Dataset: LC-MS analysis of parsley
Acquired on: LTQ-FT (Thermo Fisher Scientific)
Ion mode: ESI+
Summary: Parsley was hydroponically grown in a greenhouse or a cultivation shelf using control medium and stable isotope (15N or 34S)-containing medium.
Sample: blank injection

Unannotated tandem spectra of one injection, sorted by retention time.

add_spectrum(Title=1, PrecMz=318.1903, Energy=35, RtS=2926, mass_to_charge=[301.0399, 299.9594, 283.2397, 276.9284, 272.9869, 254.9000, 237.0795, 271.0331, 141.1008, 286.9552, 259.2112, 282.2694, 262.1878, 201.1059, 194.8624, 250.9914, 269.2134, 159.0010], rel=[100, 86, 55, 40, 33, 22, 17, 15, 13, 12, 12, 12, 11, 11, 11, 10, 10, 9])

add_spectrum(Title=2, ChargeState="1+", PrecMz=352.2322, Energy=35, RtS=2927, mass_to_charge=[334.2102, 288.7955, 122.9620, 112.9479, 310.9641, 335.2711, 255.0951, 278.2604, 110.9387, 130.9437, 214.8394, 330.9465, 324.3047, 308.3492, 294.0370, 306.2800, 119.0184, 115.1361], rel=[100, 99, 37, 25, 18, 17, 16, 14, 13, 12, 11, 10, 7, 7, 7, 6, 5, 5])

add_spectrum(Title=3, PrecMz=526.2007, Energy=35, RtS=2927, mass_to_charge=[508.4225, 484.0247, 507.6901, 366.2977, 483.2107, 434.0175, 420.3025, 362.2647, 491.1548, 446.0595, 485.3139], rel=[100, 92, 90, 78, 49, 34, 29, 26, 25, 23, 20])

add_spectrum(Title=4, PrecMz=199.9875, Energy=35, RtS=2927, mass_to_charge=[158.8348], rel=[100])

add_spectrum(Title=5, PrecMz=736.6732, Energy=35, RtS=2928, mass_to_charge=[649.3112, 700.8262, 716.9634, 718.2968, 677.8919, 680.4056, 604.3491, 718.9067], rel=[100, 79, 72, 63, 50, 42, 32, 23])

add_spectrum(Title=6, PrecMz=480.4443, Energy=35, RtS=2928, mass_to_charge=[409.1124, 472.0016, 445.2672, 331.2099, 237.0904, 233.1227, 422.4488, 437.2966, 366.8730, 438.9386, 165.1027, 166.8629, 341.2679, 240.9688, 353.2952, 148.9252, 463.9852, 229.2197], rel=[100, 68, 61, 56, 47, 45, 44, 44, 42, 42, 34, 33, 32, 32, 30, 29, 28, 27])

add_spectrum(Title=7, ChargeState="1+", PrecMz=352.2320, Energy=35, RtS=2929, mass_to_charge=[334.2749, 123.0355, 112.8856, 114.0260, 289.3181, 343.7124, 131.0441, 178.8855, 278.3051, 308.1125, 114.9424, 100.9157, 280.9128, 254.9025, 335.0710, 174.8357, 125.0056, 126.8716], rel=[100, 34, 28, 23, 17, 13, 13, 12, 11, 11, 9, 9, 9, 7, 7, 7, 7, 6])

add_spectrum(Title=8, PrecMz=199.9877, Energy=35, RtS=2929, mass_to_charge=[158.8884, 182.0538], rel=[100, 4])

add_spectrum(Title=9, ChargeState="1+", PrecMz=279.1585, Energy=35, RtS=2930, mass_to_charge=[204.8617, 261.1139, 148.9636, 221.1290, 243.1063, 218.9390, 166.9491, 95.0563, 217.2364], rel=[100, 36, 22, 15, 6, 6, 5, 5, 4])

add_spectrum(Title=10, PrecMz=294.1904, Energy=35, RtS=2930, mass_to_charge=[249.1864, 276.1396, 277.0532, 253.0023, 258.0048], rel=[100, 26, 11, 9, 5])

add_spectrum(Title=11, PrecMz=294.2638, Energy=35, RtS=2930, mass_to_charge=[249.0027, 276.1551, 277.1265, 252.8149, 122.9924, 100.9912, 259.0952], rel=[100, 22, 7, 6, 5, 5, 4])

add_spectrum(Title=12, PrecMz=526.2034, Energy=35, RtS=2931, mass_to_charge=[508.3422, 454.1442, 411.7014, 467.3586, 283.3551, 304.0502, 340.2167, 487.8505, 446.0563, 215.2061, 497.7270, 484.8871], rel=[100, 76, 45, 40, 23, 18, 15, 15, 12, 11, 10, 8])

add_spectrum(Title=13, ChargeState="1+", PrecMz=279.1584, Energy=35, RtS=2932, mass_to_charge=[204.8505, 148.8874, 261.2288, 201.0417, 221.2668, 167.0007, 233.0518], rel=[100, 27, 26, 8, 8, 7, 5])

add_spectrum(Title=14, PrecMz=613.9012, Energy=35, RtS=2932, mass_to_charge=[595.1486, 509.0469, 296.0628, 238.9340, 596.2477, 500.0157, 490.8402, 401.4700, 439.1882, 578.4639, 425.1536, 443.6747, 589.6026, 394.3358], rel=[100, 98, 92, 90, 84, 80, 62, 56, 48, 48, 47, 44, 40, 37])

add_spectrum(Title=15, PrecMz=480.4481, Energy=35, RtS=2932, mass_to_charge=[461.9349, 463.2734, 438.7892, 215.0164, 159.0565, 165.1062, 419.1640, 195.2091, 375.2227, 433.1569, 314.2319, 449.1580, 320.3860, 177.0536, 324.1765, 193.0147, 443.6537, 237.1449], rel=[100, 87, 60, 56, 49, 49, 44, 40, 28, 26, 24, 23, 22, 21, 20, 18, 18, 18])

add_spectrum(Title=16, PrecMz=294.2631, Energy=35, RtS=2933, mass_to_charge=[249.0277, 276.0927, 276.9595, 252.9508], rel=[100, 14, 7, 4])

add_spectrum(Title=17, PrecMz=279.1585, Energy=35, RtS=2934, mass_to_charge=[204.7954, 148.9843, 261.1112, 221.1633, 201.0957, 243.0792, 166.9567, 233.1442, 192.9897], rel=[100, 29, 26, 10, 8, 7, 6, 6, 5])

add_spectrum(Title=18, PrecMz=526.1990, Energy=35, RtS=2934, mass_to_charge=[408.0394, 481.0092, 489.6634, 445.1512, 508.0983, 405.1164, 438.2910, 371.3625, 433.9478, 353.0275, 429.8128, 503.7523, 468.0347, 186.1877], rel=[100, 98, 80, 77, 60, 52, 45, 40, 38, 37, 27, 17, 16, 16])

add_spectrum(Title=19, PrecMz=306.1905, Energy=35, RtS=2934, mass_to_charge=[289.0751, 242.9637, 288.1900, 264.9164, 260.8948, 270.8542, 186.8652, 168.9367, 247.0024, 232.2168, 225.0286, 257.0026, 260.0967, 122.9502, 235.1161, 263.0483, 244.1682, 238.7332], rel=[100, 54, 54, 28, 28, 22, 18, 12, 12, 10, 8, 7, 7, 6, 5, 5, 5, 5])

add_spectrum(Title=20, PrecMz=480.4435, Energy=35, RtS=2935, mass_to_charge=[462.7701, 445.1005, 393.2536, 423.0526, 400.9452, 435.5224, 461.7473, 316.1561, 330.9195, 379.4474, 443.8925, 421.2170, 438.7275, 406.3686, 418.0737, 349.2588, 138.9510, 167.1758], rel=[100, 59, 40, 38, 31, 26, 26, 26, 25, 25, 22, 21, 20, 20, 17, 16, 15, 13])

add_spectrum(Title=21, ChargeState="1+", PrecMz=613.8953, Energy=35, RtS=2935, mass_to_charge=[282.1884, 583.9721, 596.3975, 566.8309, 595.1066, 521.4930, 474.0505, 573.2432, 568.2075, 467.9227, 421.2921, 503.3062, 588.9242, 440.1255, 576.5466, 444.4900, 368.1989, 575.8531], rel=[100, 94, 93, 66, 65, 64, 52, 50, 41, 40, 36, 34, 33, 30, 30, 30, 29, 29])

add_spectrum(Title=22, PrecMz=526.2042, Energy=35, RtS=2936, mass_to_charge=[508.2520, 467.4341, 511.5375, 475.8209, 517.0333, 453.7249, 509.2424, 502.1778, 343.1080, 494.4004, 421.4969, 448.9839, 383.3459, 474.5291, 440.1799, 443.7714], rel=[100, 94, 64, 61, 42, 28, 24, 22, 20, 18, 17, 14, 13, 12, 12, 8])

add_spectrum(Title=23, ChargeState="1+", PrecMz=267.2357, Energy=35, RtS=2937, mass_to_charge=[249.1297, 231.2454, 209.0456, 250.1088, 234.9367, 251.1227, 168.9173, 207.1548, 185.2104, 108.9125, 179.1425, 226.0471, 239.0778, 123.0446, 111.0989, 80.9221, 119.1166, 221.1958], rel=[100, 39, 36, 19, 18, 18, 15, 14, 13, 12, 11, 10, 10, 8, 8, 7, 6, 6])

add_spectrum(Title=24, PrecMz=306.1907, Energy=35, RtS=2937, mass_to_charge=[289.0589, 288.1402, 243.0931, 264.9154, 260.2225, 185.0764, 165.0525, 271.0995, 261.0095, 169.1536, 211.0014, 186.9256, 96.9887, 214.9280, 125.0436, 229.1140, 241.1513, 126.9678], rel=[100, 58, 49, 27, 18, 18, 9, 9, 9, 8, 8, 8, 8, 8, 8, 8, 5, 4])

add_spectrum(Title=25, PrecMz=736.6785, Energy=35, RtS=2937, mass_to_charge=[719.0173, 599.1776, 713.9557, 570.2012, 717.4123, 678.7626, 700.2269, 298.0168, 589.8865, 719.6912, 479.2115], rel=[100, 61, 48, 31, 30, 27, 27, 21, 14, 12, 9])

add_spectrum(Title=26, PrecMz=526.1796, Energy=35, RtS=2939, mass_to_charge=[507.3253, 419.2412, 490.1240, 481.5117, 497.8653, 511.0815, 508.8256, 468.2108, 451.2537, 354.0836, 465.3214, 523.7924, 440.7059], rel=[100, 69, 60, 59, 54, 49, 43, 40, 34, 30, 25, 24, 22])

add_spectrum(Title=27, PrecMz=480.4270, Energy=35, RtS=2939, mass_to_charge=[462.2703, 445.2555, 349.3181, 169.1149, 463.1139, 373.0909, 396.8094, 417.3874, 392.0285, 342.0927, 466.0828, 318.1103, 223.2851, 204.8175, 399.1214, 434.9535, 336.3662, 345.0488], rel=[100, 71, 53, 51, 44, 31, 27, 27, 27, 26, 19, 16, 16, 15, 15, 15, 14, 13])

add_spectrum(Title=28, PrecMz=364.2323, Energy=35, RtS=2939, mass_to_charge=[346.1258, 300.9933, 169.1060, 347.2023, 123.0246, 233.1488, 251.0898, 140.9457, 265.1465, 344.8774, 245.1364, 115.0716, 328.1826, 165.1199, 142.9968, 299.9019, 318.3877, 281.2697], rel=[100, 64, 55, 53, 46, 45, 36, 30, 27, 24, 23, 21, 20, 20, 19, 16, 15, 12])

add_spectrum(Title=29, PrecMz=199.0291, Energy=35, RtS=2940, mass_to_charge=[82.9989, 97.0381, 158.0345, 110.9967, 107.0826, 121.0433, 68.9305, 94.9138, 181.1623, 81.0168, 128.1687, 92.9958, 100.0905, 114.0006, 180.1233, 72.0480, 79.0113, 163.0349], rel=[100, 93, 72, 68, 65, 63, 61, 54, 47, 46, 42, 41, 39, 33, 26, 25, 23, 22])

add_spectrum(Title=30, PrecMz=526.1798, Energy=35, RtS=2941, mass_to_charge=[508.3458, 484.8006, 475.2585, 466.8336, 512.3985, 510.3728, 413.8272, 362.8384, 215.1244, 519.3488, 485.9929, 310.2311, 396.8558], rel=[100, 75, 66, 52, 50, 42, 38, 30, 29, 27, 26, 26, 24])
